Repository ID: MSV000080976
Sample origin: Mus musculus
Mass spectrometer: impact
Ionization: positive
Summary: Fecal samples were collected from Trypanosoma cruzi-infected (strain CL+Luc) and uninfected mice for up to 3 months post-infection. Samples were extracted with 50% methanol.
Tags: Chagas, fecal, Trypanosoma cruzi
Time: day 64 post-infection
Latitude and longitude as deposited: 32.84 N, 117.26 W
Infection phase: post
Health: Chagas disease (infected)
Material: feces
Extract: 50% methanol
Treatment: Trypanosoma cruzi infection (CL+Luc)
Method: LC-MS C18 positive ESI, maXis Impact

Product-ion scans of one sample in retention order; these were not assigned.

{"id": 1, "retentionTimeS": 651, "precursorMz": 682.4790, "ms2": [[680.967, 4922], [680.712, 6127], [680.464, 6180], [679.452, 8595], [678.948, 9999], [665.442, 4059], [563.375, 4020], [549.364, 4567], [505.333, 5170], [489.322, 5072], [460.299, 6064], [447.294, 5374], [438.286, 6030], [431.282, 4907], [409.267, 5111], [402.260, 4589], [389.251, 5816], [117.094, 5422]]}

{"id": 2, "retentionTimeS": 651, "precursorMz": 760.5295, "ms2": [[745.840, 7600], [745.506, 9400], [697.138, 9999], [696.810, 9453], [679.459, 7763], [563.372, 6403], [519.835, 7521], [490.814, 7086], [489.307, 6346], [461.292, 9453], [447.292, 7464], [432.272, 6619], [431.272, 7931], [409.263, 6923], [403.253, 6703], [389.251, 6456], [157.126, 7055], [117.094, 6320]]}

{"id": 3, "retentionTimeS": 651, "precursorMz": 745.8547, "ms2": [[726.493, 5668], [726.158, 3806], [697.809, 3313], [697.470, 5065], [697.136, 9999], [696.802, 7805], [651.427, 3186], [563.372, 4204], [555.362, 3551], [497.832, 3505], [489.325, 3457], [453.297, 4254], [438.287, 3505], [361.219, 3105], [175.135, 3153], [157.124, 3710], [117.095, 4285], [99.084, 3216]]}

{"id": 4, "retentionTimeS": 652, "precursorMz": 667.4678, "ms2": [[664.454, 2021], [664.121, 2533], [663.786, 1889], [649.111, 3065], [648.773, 5646], [648.442, 9999], [648.106, 9691], [621.421, 2763], [563.379, 2237], [505.331, 2925], [496.334, 2362], [447.293, 3778], [438.290, 2060], [409.270, 2895], [389.250, 3222], [380.243, 2152], [157.124, 2093], [117.093, 2066]]}

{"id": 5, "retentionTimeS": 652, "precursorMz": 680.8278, "ms2": [[679.194, 2077], [678.949, 3442], [678.697, 4216], [678.451, 4873], [678.208, 5273], [678.124, 2124], [677.959, 9140], [677.795, 3195], [677.707, 9999], [677.453, 8251], [665.443, 2322], [621.420, 2272], [505.332, 2512], [460.301, 2311], [447.292, 2264], [438.290, 2348], [431.277, 2715], [409.270, 2612]]}

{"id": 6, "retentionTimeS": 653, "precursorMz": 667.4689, "ms2": [[664.448, 2871], [663.785, 2955], [648.781, 5047], [648.442, 9999], [648.109, 9159], [621.419, 5741], [563.378, 5391], [505.336, 8149], [496.831, 2742], [496.336, 3900], [467.814, 2673], [467.311, 5115], [447.292, 4875], [438.290, 5355], [409.268, 5510], [389.253, 6339], [331.211, 2913], [117.095, 6254]]}

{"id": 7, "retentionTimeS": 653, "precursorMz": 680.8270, "ms2": [[678.949, 2636], [678.698, 4318], [678.456, 5307], [678.207, 5952], [677.958, 9076], [677.789, 2435], [677.709, 9999], [677.457, 5566], [665.445, 2020], [621.417, 2844], [518.348, 2090], [505.335, 1935], [489.323, 2179], [460.302, 1981], [447.292, 3051], [431.280, 2724], [409.269, 2330], [375.239, 1959]]}

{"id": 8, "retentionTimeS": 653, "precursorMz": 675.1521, "ms2": [[518.345, 5146], [496.330, 6249], [491.316, 4504], [489.325, 8744], [467.311, 8173], [460.303, 9999], [447.295, 6406], [438.792, 5405], [438.290, 6767], [433.278, 4868], [431.281, 7040], [409.270, 8378], [402.764, 5009], [402.263, 6347], [389.250, 5576], [380.248, 6454], [375.234, 4577], [117.095, 5654]]}

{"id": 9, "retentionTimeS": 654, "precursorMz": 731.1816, "ms2": [[728.503, 5294], [728.240, 3435], [727.497, 4686], [712.157, 4594], [711.814, 7221], [711.485, 7129], [683.130, 4339], [682.801, 9999], [682.467, 8456], [682.127, 6711], [679.460, 4320], [563.377, 3859], [475.309, 3546], [453.798, 3823], [447.294, 4870], [446.793, 3638], [157.126, 4118], [117.095, 5276]]}

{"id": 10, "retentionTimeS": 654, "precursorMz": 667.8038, "ms2": [[648.442, 7048], [648.106, 4931], [621.417, 9820], [563.378, 8279], [525.354, 5010], [505.335, 8200], [496.329, 7590], [467.814, 6217], [467.311, 7732], [447.294, 9547], [438.290, 9999], [409.268, 9452], [389.253, 8831], [380.244, 6864], [371.242, 5244], [351.224, 3911], [175.136, 4239], [117.095, 6165]]}

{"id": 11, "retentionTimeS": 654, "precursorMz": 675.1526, "ms2": [[505.334, 6044], [496.332, 7377], [491.320, 5307], [489.321, 9677], [467.310, 9550], [460.806, 6205], [460.301, 9999], [447.295, 8485], [438.289, 9911], [433.278, 8422], [431.284, 9901], [409.269, 8539], [402.261, 8378], [389.251, 8603], [380.247, 7607], [375.235, 5800], [373.238, 5991], [117.095, 7177]]}

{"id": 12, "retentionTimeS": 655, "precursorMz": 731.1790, "ms2": [[728.245, 5849], [711.821, 5404], [711.491, 5284], [682.797, 5973], [682.466, 6723], [682.134, 7270], [562.367, 5994], [505.330, 5061], [504.327, 6600], [482.318, 5000], [475.305, 5849], [447.291, 6600], [446.280, 6782], [417.270, 5930], [405.246, 5629], [186.127, 5930], [157.124, 5243], [117.095, 9999]]}

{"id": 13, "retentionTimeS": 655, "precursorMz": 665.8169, "ms2": [[663.793, 4272], [663.452, 9999], [663.117, 9594], [662.786, 9740], [621.415, 5439], [563.378, 8012], [525.349, 4104], [505.335, 8090], [496.333, 5034], [467.814, 3867], [467.311, 5219], [447.294, 8217], [438.790, 4016], [438.289, 7182], [409.269, 6679], [389.251, 7441], [380.246, 4016], [117.095, 4143]]}

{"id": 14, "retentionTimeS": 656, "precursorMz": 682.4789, "ms2": [[680.967, 7519], [680.718, 8879], [680.463, 9463], [679.467, 9753], [667.458, 7572], [665.444, 7798], [621.420, 9188], [607.404, 7123], [518.348, 7253], [505.336, 7948], [489.323, 8875], [460.302, 8715], [447.294, 7243], [438.290, 9999], [431.280, 9111], [409.269, 7774], [389.250, 8546], [117.095, 7359]]}

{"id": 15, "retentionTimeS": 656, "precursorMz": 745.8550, "ms2": [[739.479, 5859], [737.505, 6400], [731.161, 9999], [730.831, 7812], [679.461, 7123], [667.458, 8176], [621.419, 6274], [555.365, 6508], [526.344, 7938], [497.820, 5641], [497.323, 7053], [468.299, 7179], [467.304, 8820], [447.295, 8820], [438.288, 6979], [410.255, 7738], [389.257, 6311], [99.084, 6093]]}

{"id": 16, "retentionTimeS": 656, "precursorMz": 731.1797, "ms2": [[682.806, 6021], [682.467, 7009], [682.131, 6631], [679.460, 6118], [621.421, 6549], [563.382, 5493], [562.376, 6253], [505.336, 9999], [504.327, 8472], [475.307, 8076], [467.313, 8502], [447.292, 9243], [446.291, 6399], [417.268, 8308], [405.248, 5478], [389.253, 6070], [388.247, 6234], [117.095, 5841]]}

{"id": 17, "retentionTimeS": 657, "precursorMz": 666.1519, "ms2": [[663.448, 4213], [663.119, 4434], [621.420, 7522], [563.377, 6357], [525.355, 4752], [505.334, 8221], [496.832, 4289], [496.330, 7113], [467.811, 4559], [467.311, 9385], [447.293, 9510], [438.289, 6721], [409.269, 9999], [389.252, 7840], [380.246, 6965], [331.211, 4133], [175.136, 4679], [117.095, 4554]]}

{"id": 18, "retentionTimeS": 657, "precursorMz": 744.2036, "ms2": [[741.498, 4384], [741.164, 8139], [740.831, 9999], [740.494, 9848], [737.505, 3132], [682.456, 3164], [667.790, 4516], [667.456, 3164], [526.338, 2939], [505.332, 3254], [497.328, 3042], [468.302, 3398], [467.308, 3022], [439.282, 3742], [438.291, 2910], [410.258, 3672], [409.269, 3835], [175.135, 2756]]}

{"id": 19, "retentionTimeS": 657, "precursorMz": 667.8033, "ms2": [[621.419, 7909], [563.377, 6608], [525.354, 5867], [505.336, 8391], [496.332, 7198], [467.311, 7620], [447.294, 9999], [438.291, 8975], [409.773, 4207], [409.270, 8939], [389.253, 7837], [380.249, 5283], [175.136, 4602], [117.095, 6349]]}

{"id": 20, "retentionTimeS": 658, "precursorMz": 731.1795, "ms2": [[716.501, 5380], [682.800, 5163], [682.137, 5489], [679.456, 5804], [667.792, 5217], [667.456, 6975], [505.335, 6185], [504.335, 8049], [475.308, 6214], [467.310, 5532], [447.294, 7015], [446.790, 4985], [446.290, 9999], [438.287, 6076], [417.263, 7207], [388.247, 5873], [313.204, 5261], [117.095, 5884]]}

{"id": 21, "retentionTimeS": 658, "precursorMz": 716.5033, "ms2": [[714.984, 5101], [714.742, 7051], [714.484, 6969], [714.233, 9999], [713.988, 4153], [697.485, 2606], [697.148, 4938], [696.808, 3016], [679.462, 2398], [668.461, 2455], [668.124, 3866], [667.792, 6423], [667.463, 3376], [563.381, 2671], [505.333, 2759], [453.295, 3087], [447.292, 2534], [380.249, 2526]]}

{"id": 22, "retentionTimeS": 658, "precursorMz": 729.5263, "ms2": [[726.831, 3874], [726.490, 9999], [726.159, 7948], [725.829, 5053], [682.458, 4065], [667.794, 4094], [563.378, 5517], [533.350, 4025], [504.328, 5126], [475.310, 4748], [447.293, 5253], [446.291, 6269], [438.289, 4843], [431.281, 3466], [417.267, 3855], [389.253, 4008], [388.246, 3628], [117.096, 3589]]}

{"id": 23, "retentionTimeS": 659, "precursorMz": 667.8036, "ms2": [[621.419, 9084], [563.378, 6575], [525.354, 5737], [505.336, 7446], [496.333, 6637], [467.814, 4255], [467.312, 6786], [447.293, 9999], [438.291, 9358], [409.269, 8256], [389.252, 8648], [380.248, 6136]]}

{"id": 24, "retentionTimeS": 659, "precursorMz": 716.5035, "ms2": [[714.987, 3975], [714.732, 4205], [714.485, 8424], [714.234, 9999], [713.986, 4550], [679.468, 2510], [668.127, 3387], [667.794, 5634], [667.465, 3817], [563.380, 2753], [505.332, 2538], [482.318, 3306], [453.294, 4404], [447.297, 4888], [424.273, 2454], [409.270, 3056], [395.255, 3940], [117.095, 3000]]}

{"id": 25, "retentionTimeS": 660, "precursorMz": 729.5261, "ms2": [[726.832, 3764], [726.493, 6811], [726.154, 9999], [725.824, 4946], [682.470, 2934], [682.133, 3261], [679.461, 3081], [667.792, 3591], [667.462, 2890], [563.375, 3161], [504.331, 4135], [475.310, 3591], [467.316, 3474], [447.296, 4101], [446.289, 3584], [438.289, 3488], [417.268, 4289], [388.244, 2905]]}

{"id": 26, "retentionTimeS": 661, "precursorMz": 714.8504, "ms2": [[712.155, 4906], [711.818, 7247], [711.484, 7557], [679.462, 4378], [668.127, 4925], [667.793, 9663], [667.461, 9999], [511.337, 4026], [496.328, 3568], [482.313, 3725], [447.295, 6261], [438.290, 4280], [424.277, 4077], [419.263, 4968], [409.269, 4122], [395.253, 4405], [175.136, 3938], [117.094, 4008]]}

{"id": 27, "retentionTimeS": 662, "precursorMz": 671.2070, "ms2": [[669.130, 469], [668.795, 1592], [668.461, 3967], [668.127, 8827], [667.792, 9999], [667.457, 2243]]}

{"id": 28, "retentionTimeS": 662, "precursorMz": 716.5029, "ms2": [[714.977, 5203], [714.738, 4467], [714.486, 8055], [714.230, 9999], [713.983, 5993], [679.457, 4004], [667.792, 6821], [667.458, 4872], [563.376, 3841], [511.337, 5250], [482.316, 5884], [453.299, 6073], [447.297, 5066], [438.288, 3942], [424.272, 4489], [395.250, 3808], [389.251, 4139], [117.095, 3746]]}

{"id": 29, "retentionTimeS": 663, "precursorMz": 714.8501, "ms2": [[712.155, 5226], [711.485, 4529], [709.469, 3961], [668.459, 3154], [667.792, 9999], [667.458, 7051], [569.382, 3237], [563.380, 3743], [511.840, 3652], [496.833, 3146], [496.331, 3564], [482.316, 5182], [453.300, 5641], [447.294, 4423], [438.289, 4493], [409.267, 3328], [395.253, 4502], [389.251, 4746]]}

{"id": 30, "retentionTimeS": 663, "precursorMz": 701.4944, "ms2": [[698.143, 2031], [682.810, 2280], [682.469, 7699], [682.204, 2962], [682.134, 9999], [679.465, 2764], [505.335, 2745], [447.297, 2051], [438.293, 3092], [433.278, 2042], [431.284, 3221], [409.267, 2883], [389.252, 2913], [233.176, 2359], [175.138, 2070], [157.127, 2587], [132.106, 2180], [117.095, 2706]]}

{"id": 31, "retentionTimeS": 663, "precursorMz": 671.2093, "ms2": [[669.129, 550], [668.795, 1496], [668.461, 4079], [668.127, 8944], [667.792, 9999], [667.458, 2347]]}

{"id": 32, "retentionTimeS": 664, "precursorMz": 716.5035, "ms2": [[714.985, 4201], [714.737, 8109], [714.484, 9310], [714.234, 9999], [713.982, 7002], [709.478, 4060], [679.458, 4578], [667.797, 5622], [540.358, 5209], [511.337, 5283], [505.337, 4206], [467.310, 5187], [453.294, 7101], [447.296, 5526], [438.292, 4986], [424.274, 5911], [409.269, 5104], [117.095, 5658]]}

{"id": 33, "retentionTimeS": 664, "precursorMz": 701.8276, "ms2": [[699.482, 4041], [682.468, 9999], [682.136, 7282], [679.462, 5245], [607.405, 4101], [563.383, 4810], [496.331, 4720], [491.320, 4810], [489.321, 6452], [467.312, 5790], [447.296, 7054], [438.793, 4853], [438.289, 5111], [433.277, 4509], [431.285, 7132], [409.268, 6526], [389.252, 4176], [117.095, 5894]]}

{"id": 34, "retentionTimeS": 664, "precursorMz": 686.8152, "ms2": [[683.803, 603], [683.468, 1921], [683.137, 1786], [682.799, 625], [671.693, 372], [671.448, 443], [671.194, 510], [670.952, 437], [668.792, 627], [668.460, 2822], [668.127, 5530], [667.793, 9999], [667.457, 8749], [563.380, 370], [467.313, 469], [447.296, 577], [409.269, 620], [380.251, 404]]}

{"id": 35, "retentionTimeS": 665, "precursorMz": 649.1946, "ms2": [[649.185, 9999], [647.438, 301], [646.472, 254], [646.186, 199], [645.673, 283], [563.385, 215], [505.329, 218], [504.338, 194], [447.289, 270], [410.254, 180], [403.257, 218], [195.152, 186], [175.136, 193], [157.128, 333], [117.096, 569], [115.079, 236], [108.090, 315], [87.048, 246]]}

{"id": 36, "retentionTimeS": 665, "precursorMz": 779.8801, "ms2": [[764.844, 5528], [760.516, 5079], [731.153, 5178], [716.487, 9999], [716.156, 9777], [701.801, 5305], [668.128, 5655], [667.791, 8951], [667.462, 4920], [519.334, 4634], [505.333, 6965], [489.326, 5750], [467.814, 4888], [461.297, 4857], [409.271, 4507], [175.136, 4408], [157.124, 6453], [117.095, 6040]]}

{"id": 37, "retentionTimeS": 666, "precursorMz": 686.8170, "ms2": [[683.800, 1097], [683.467, 1966], [683.134, 2419], [679.461, 1492], [671.200, 1423], [668.463, 1958], [668.128, 6545], [667.792, 8710], [667.458, 9999], [621.416, 1431], [505.341, 904], [496.334, 1102], [447.301, 1558], [438.288, 1361], [389.256, 1190], [380.245, 1014], [186.124, 1018], [117.095, 953]]}

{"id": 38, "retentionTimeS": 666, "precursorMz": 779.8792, "ms2": [[731.157, 6026], [730.830, 5014], [716.830, 5748], [716.166, 5885], [701.821, 8914], [701.475, 7524], [679.458, 5641], [563.378, 5155], [548.355, 6580], [505.343, 5048], [490.312, 6930], [467.311, 9999], [439.283, 5291], [438.292, 6235], [432.272, 4980], [409.267, 7241], [389.257, 6371], [233.178, 5330]]}

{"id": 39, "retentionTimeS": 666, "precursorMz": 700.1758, "ms2": [[697.465, 9999], [697.224, 5561], [697.145, 9730], [696.966, 9604], [696.803, 8232], [696.716, 8085], [621.420, 5288], [563.379, 5756], [547.361, 5937], [489.324, 9223], [467.309, 6244], [460.304, 5795], [447.294, 5991], [438.287, 7436], [431.281, 7817], [389.250, 6210], [380.248, 6030], [157.126, 5507]]}

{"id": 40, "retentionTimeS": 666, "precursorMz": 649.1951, "ms2": [[647.433, 8890], [646.450, 6233], [645.927, 4009], [577.374, 3961], [563.375, 6666], [533.355, 3769], [454.295, 5509], [447.300, 4785], [446.285, 5121], [380.242, 3721], [157.127, 9999], [117.094, 6137], [115.082, 5701], [108.090, 5557], [99.085, 5605], [89.066, 4589]]}

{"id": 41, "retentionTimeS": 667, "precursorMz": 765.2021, "ms2": [[762.278, 4829], [761.766, 7453], [717.160, 6463], [716.828, 5705], [716.492, 9999], [716.170, 5401], [687.144, 5210], [621.426, 4375], [562.884, 4298], [526.350, 5664], [505.332, 4752], [497.832, 4298], [453.796, 7376], [439.279, 5247], [424.274, 5437], [419.265, 4752], [409.266, 5097], [380.244, 6046]]}

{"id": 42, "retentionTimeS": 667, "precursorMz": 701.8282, "ms2": [[679.459, 9838], [621.421, 7923], [607.406, 7689], [505.334, 7938], [496.330, 6655], [491.320, 6655], [489.322, 7739], [460.302, 8405], [447.295, 9999], [438.287, 8068], [431.283, 9018], [409.772, 7654], [409.267, 8735], [402.261, 6291], [375.236, 8152], [373.239, 6256], [175.136, 6838], [117.095, 8620]]}

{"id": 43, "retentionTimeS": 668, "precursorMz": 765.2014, "ms2": [[765.191, 9999], [762.527, 85], [762.014, 132], [761.772, 83], [716.151, 160], [701.815, 109], [701.482, 90], [686.823, 67], [563.382, 74], [554.379, 67], [526.340, 156], [504.325, 98], [475.305, 73], [438.299, 69], [410.263, 103], [186.126, 94], [175.137, 107], [117.096, 73]]}

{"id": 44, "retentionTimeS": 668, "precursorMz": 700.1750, "ms2": [[697.472, 5532], [697.215, 6977], [697.142, 3859], [696.962, 9999], [696.715, 9340], [679.468, 2237], [665.447, 2252], [547.364, 2795], [505.340, 2536], [467.311, 2466], [460.304, 2351], [447.295, 2387], [438.288, 2702], [433.280, 2387], [431.280, 4052], [402.262, 2624], [373.242, 2737], [117.096, 2595]]}

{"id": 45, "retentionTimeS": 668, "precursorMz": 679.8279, "ms2": [[677.457, 8813], [621.420, 4004], [563.377, 5092], [554.375, 4101], [525.357, 8075], [505.336, 5146], [496.334, 7446], [467.309, 7529], [447.290, 7280], [438.793, 6904], [438.289, 8173], [409.268, 9999], [389.255, 5063], [380.249, 6259], [342.224, 4296], [313.201, 3974], [175.136, 3640], [117.094, 5732]]}

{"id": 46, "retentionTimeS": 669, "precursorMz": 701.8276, "ms2": [[679.460, 9439], [621.421, 9558], [607.404, 6740], [563.379, 7499], [525.353, 7189], [505.336, 8280], [491.320, 6409], [489.323, 8870], [467.309, 9999], [460.304, 8514], [447.294, 9396], [438.291, 8106], [433.280, 8938], [431.280, 9940], [409.269, 7113], [402.262, 8055], [389.252, 7648], [117.095, 7856]]}

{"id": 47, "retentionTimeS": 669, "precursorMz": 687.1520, "ms2": [[685.457, 9999], [679.460, 9692], [667.794, 5950], [667.459, 5224], [621.421, 7923], [563.379, 7704], [525.352, 4590], [505.336, 6432], [496.837, 4291], [496.332, 6681], [467.308, 8099], [447.294, 8186], [438.289, 9341], [409.271, 6047], [389.253, 8571], [380.752, 4454], [380.247, 5604], [186.128, 4685]]}

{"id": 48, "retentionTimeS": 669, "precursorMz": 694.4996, "ms2": [[692.963, 4296], [692.710, 3935], [692.469, 9257], [692.221, 6782], [691.966, 5234], [547.367, 4726], [518.346, 5000], [496.336, 4443], [489.326, 5156], [467.313, 3928], [460.806, 3928], [460.302, 9999], [447.292, 5483], [438.287, 6415], [431.282, 5195], [409.268, 6118], [375.237, 3842], [373.241, 4741]]}

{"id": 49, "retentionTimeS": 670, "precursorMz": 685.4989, "ms2": [[683.137, 2800], [682.804, 5214], [682.701, 2649], [682.466, 9999], [682.205, 2939], [682.135, 4231], [679.461, 3152], [667.796, 2438], [621.419, 3955], [505.340, 3715], [496.334, 3330], [467.812, 2456], [467.310, 3513], [447.298, 3960], [438.290, 5263], [409.271, 3620], [351.230, 2419], [117.094, 2788]]}

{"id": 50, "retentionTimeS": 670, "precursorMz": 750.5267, "ms2": [[747.495, 2680], [737.509, 3195], [730.824, 2546], [702.475, 2862], [702.149, 7370], [701.815, 9999], [701.484, 9285], [687.475, 3478], [687.137, 3743], [686.806, 2596], [533.362, 2912], [496.332, 4277], [482.316, 2680], [475.313, 2563], [467.310, 2780], [446.288, 4526], [438.291, 4127], [117.096, 2612]]}

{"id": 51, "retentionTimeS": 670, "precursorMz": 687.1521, "ms2": [[685.456, 9999], [679.462, 8651], [667.795, 3752], [621.420, 7047], [563.381, 5613], [525.352, 4549], [505.337, 5887], [496.837, 3550], [496.332, 6715], [467.814, 3763], [467.309, 6263], [447.296, 8722], [438.291, 8695], [409.773, 3539], [409.270, 7544], [389.253, 5631], [380.249, 5891], [117.095, 4229]]}

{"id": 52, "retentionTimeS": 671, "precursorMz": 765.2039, "ms2": [[750.513, 6635], [702.147, 5440], [701.814, 9999], [701.476, 6132], [687.139, 7922], [686.801, 4678], [679.463, 6873], [613.399, 4916], [526.340, 5727], [497.322, 8279], [467.314, 5321], [439.287, 4748], [438.289, 7587], [409.267, 6971], [391.230, 5846], [389.249, 4891], [380.246, 4486], [175.135, 4867]]}

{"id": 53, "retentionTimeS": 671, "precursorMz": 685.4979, "ms2": [[682.803, 4276], [682.460, 9842], [682.209, 4451], [682.134, 5951], [679.462, 9469], [621.422, 6716], [563.380, 4988], [525.354, 3821], [505.338, 6208], [496.334, 6190], [467.813, 4783], [467.311, 9999], [447.295, 9066], [438.291, 8298], [409.269, 8701], [389.253, 6096], [380.247, 5753], [157.108, 3774]]}

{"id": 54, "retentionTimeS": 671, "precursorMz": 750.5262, "ms2": [[737.505, 5294], [723.488, 4059], [702.148, 6132], [701.814, 9625], [701.478, 9999], [687.134, 8206], [686.808, 7850], [621.417, 4096], [562.376, 4506], [533.358, 4915], [504.331, 6189], [475.309, 5276], [447.293, 7097], [446.284, 5168], [438.287, 4721], [417.258, 5346], [186.126, 3935], [117.096, 3881]]}

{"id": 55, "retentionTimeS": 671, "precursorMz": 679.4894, "ms2": [[554.372, 3376], [525.854, 3547], [525.355, 4951], [505.334, 4274], [496.334, 7621], [467.812, 4543], [467.312, 8949], [447.293, 7060], [438.792, 5605], [438.290, 9999], [409.770, 4091], [409.269, 9682], [389.252, 6323], [380.247, 6230], [351.229, 4382], [331.212, 3405], [186.128, 3288], [117.095, 3105]]}

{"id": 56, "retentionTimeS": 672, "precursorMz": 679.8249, "ms2": [[563.377, 2812], [525.858, 3010], [525.354, 4626], [505.337, 3647], [496.835, 3100], [496.333, 5302], [467.810, 4150], [467.312, 9687], [447.296, 6362], [438.793, 4978], [438.292, 9999], [409.770, 3134], [409.269, 8681], [389.254, 5966], [380.250, 6728], [351.229, 3935], [175.135, 3501], [117.094, 3647]]}

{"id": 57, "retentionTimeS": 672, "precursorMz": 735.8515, "ms2": [[733.494, 2387], [731.829, 2036], [717.181, 1770], [716.825, 8214], [716.494, 8230], [716.155, 8918], [696.716, 1910], [687.803, 4467], [687.473, 9999], [687.143, 9633], [686.807, 8650], [680.459, 1868], [651.434, 1783], [482.314, 2415], [467.308, 1910], [453.299, 2332], [389.250, 3035], [132.106, 2247]]}

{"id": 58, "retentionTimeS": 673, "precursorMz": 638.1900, "ms2": [[635.388, 9999], [554.378, 8479], [482.332, 7906]]}

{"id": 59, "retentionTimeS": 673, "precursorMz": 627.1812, "ms2": [[625.427, 3531], [624.961, 5699], [624.453, 9999], [402.249, 4763], [226.954, 3830]]}

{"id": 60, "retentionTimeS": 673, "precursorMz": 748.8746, "ms2": [[746.505, 4802], [746.180, 5722], [745.842, 7695], [745.499, 9999], [745.172, 8027], [737.505, 5244], [701.821, 6122], [701.483, 5786], [687.145, 9076], [686.800, 5756], [621.423, 3752], [620.416, 3435], [504.325, 4499], [467.312, 5800], [447.292, 4531], [446.292, 3816], [438.294, 3562], [175.138, 4133]]}

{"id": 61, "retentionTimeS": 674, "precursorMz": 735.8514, "ms2": [[732.832, 2402], [716.820, 2619], [716.492, 3680], [716.159, 5123], [687.807, 3656], [687.474, 5307], [687.140, 9999], [686.804, 7831], [525.357, 2346], [511.338, 3404], [505.341, 2426], [496.329, 2778], [482.318, 3885], [453.292, 3597], [438.290, 3131], [389.254, 2255], [186.131, 2221], [175.135, 2221]]}

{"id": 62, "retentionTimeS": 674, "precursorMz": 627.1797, "ms2": [[627.171, 9999], [625.456, 231], [625.307, 220], [624.948, 231], [624.402, 242], [226.956, 228]]}

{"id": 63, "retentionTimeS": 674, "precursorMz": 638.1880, "ms2": [[635.394, 9999], [634.417, 6695], [170.035, 6695]]}

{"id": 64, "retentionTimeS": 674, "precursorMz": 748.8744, "ms2": [[746.502, 3864], [746.178, 5629], [745.844, 7148], [745.509, 9999], [745.171, 7465], [737.502, 3723], [702.150, 4440], [701.819, 9301], [687.140, 7519], [621.422, 4912], [562.376, 4231], [504.327, 4614], [496.327, 7148], [467.314, 4108], [447.295, 5595], [409.270, 5771], [380.248, 4580], [175.137, 3881]]}

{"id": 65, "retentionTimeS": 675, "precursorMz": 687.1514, "ms2": [[685.456, 9999], [679.463, 5342], [621.418, 4161], [563.378, 3416], [554.373, 2518], [525.355, 2874], [505.335, 3446], [496.835, 2762], [496.333, 4422], [467.812, 2565], [467.311, 5279], [447.295, 5517], [438.791, 2481], [438.290, 4422], [409.269, 4787], [389.254, 5014], [380.247, 4526], [117.095, 3202]]}

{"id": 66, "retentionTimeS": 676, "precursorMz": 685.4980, "ms2": [[680.461, 3990], [679.461, 8731], [621.419, 9254], [563.376, 7003], [554.380, 4525], [525.351, 5855], [505.336, 5538], [496.332, 6695], [467.812, 5267], [467.309, 9464], [447.294, 8475], [438.291, 9999], [409.770, 5407], [409.270, 9993], [389.252, 7143], [380.249, 6247], [175.137, 3900], [117.094, 4927]]}

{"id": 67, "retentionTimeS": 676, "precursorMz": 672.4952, "ms2": [[670.941, 9999], [670.704, 2229], [670.448, 5922], [669.120, 3105], [563.379, 4951], [505.335, 4514], [447.290, 5580], [389.263, 2438], [233.180, 3637], [175.135, 4895], [166.132, 2685], [157.124, 2076], [137.112, 5639], [117.095, 7084], [115.080, 4724], [108.088, 4970], [99.085, 2915], [87.048, 2856]]}

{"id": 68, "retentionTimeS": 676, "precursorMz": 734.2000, "ms2": [[731.505, 3506], [731.170, 3596], [730.829, 3029], [687.809, 3083], [687.471, 7148], [687.140, 9999], [686.804, 9106], [679.457, 2076], [651.437, 2041], [622.421, 2049], [563.383, 2156], [511.339, 2226], [482.315, 3401], [467.310, 3091], [453.293, 3391], [447.296, 3462], [395.256, 2102], [117.096, 2217]]}

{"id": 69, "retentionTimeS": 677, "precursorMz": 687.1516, "ms2": [[685.457, 9999], [679.463, 6249], [621.420, 4436], [563.377, 4020], [525.354, 3374], [505.335, 4891], [496.835, 2913], [496.331, 3667], [467.812, 2505], [467.312, 5063], [447.294, 5964], [438.790, 3299], [438.291, 6343], [409.774, 2487], [409.270, 5915], [389.252, 4699], [380.249, 3558], [117.095, 3179]]}

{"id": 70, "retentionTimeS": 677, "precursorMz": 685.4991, "ms2": [[680.460, 3234], [679.461, 8219], [621.416, 5904], [563.380, 5002], [554.374, 4493], [525.352, 3370], [505.337, 7007], [496.333, 5652], [467.813, 3521], [467.310, 7873], [447.295, 8194], [438.794, 4535], [438.289, 9999], [409.772, 3165], [409.269, 6844], [389.253, 5459], [380.249, 4369], [117.095, 3244]]}

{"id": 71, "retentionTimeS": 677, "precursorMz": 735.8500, "ms2": [[733.240, 3375], [732.988, 3542], [687.475, 9782], [687.141, 9999], [686.805, 7877], [679.461, 3659], [621.413, 3248], [505.335, 3934], [496.831, 3492], [482.316, 5808], [467.311, 4403], [453.298, 5091], [438.292, 5004], [424.273, 4620], [419.263, 3482], [409.268, 3749], [395.255, 3267], [117.095, 4239]]}

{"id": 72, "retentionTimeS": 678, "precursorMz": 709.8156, "ms2": [[708.220, 610], [707.972, 674], [707.722, 1053], [707.474, 908], [707.153, 745], [706.821, 1583], [706.485, 2697], [706.153, 1442], [705.826, 202], [688.473, 397], [688.143, 1296], [687.808, 3859], [687.474, 7319], [687.140, 9999], [686.806, 9550]]}

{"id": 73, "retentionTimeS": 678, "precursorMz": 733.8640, "ms2": [[731.501, 3017], [731.163, 2372], [687.803, 3115], [687.472, 7021], [687.139, 9999], [686.807, 9652], [621.414, 2651], [540.357, 2566], [525.355, 2883], [511.841, 2595], [467.308, 4348], [453.295, 4406], [447.294, 2759], [424.275, 3838], [419.262, 2362], [409.271, 3239], [395.254, 2612], [366.237, 2401]]}

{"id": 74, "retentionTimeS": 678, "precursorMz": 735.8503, "ms2": [[733.745, 5201], [733.494, 6965], [733.237, 4989], [687.808, 4710], [687.477, 7776], [687.141, 7936], [686.806, 9999], [598.402, 5135], [540.359, 5602], [511.333, 6747], [496.329, 6413], [482.315, 5222], [453.293, 6424], [438.790, 5034], [438.289, 5899], [424.276, 6599], [419.260, 4888], [409.269, 7156]]}
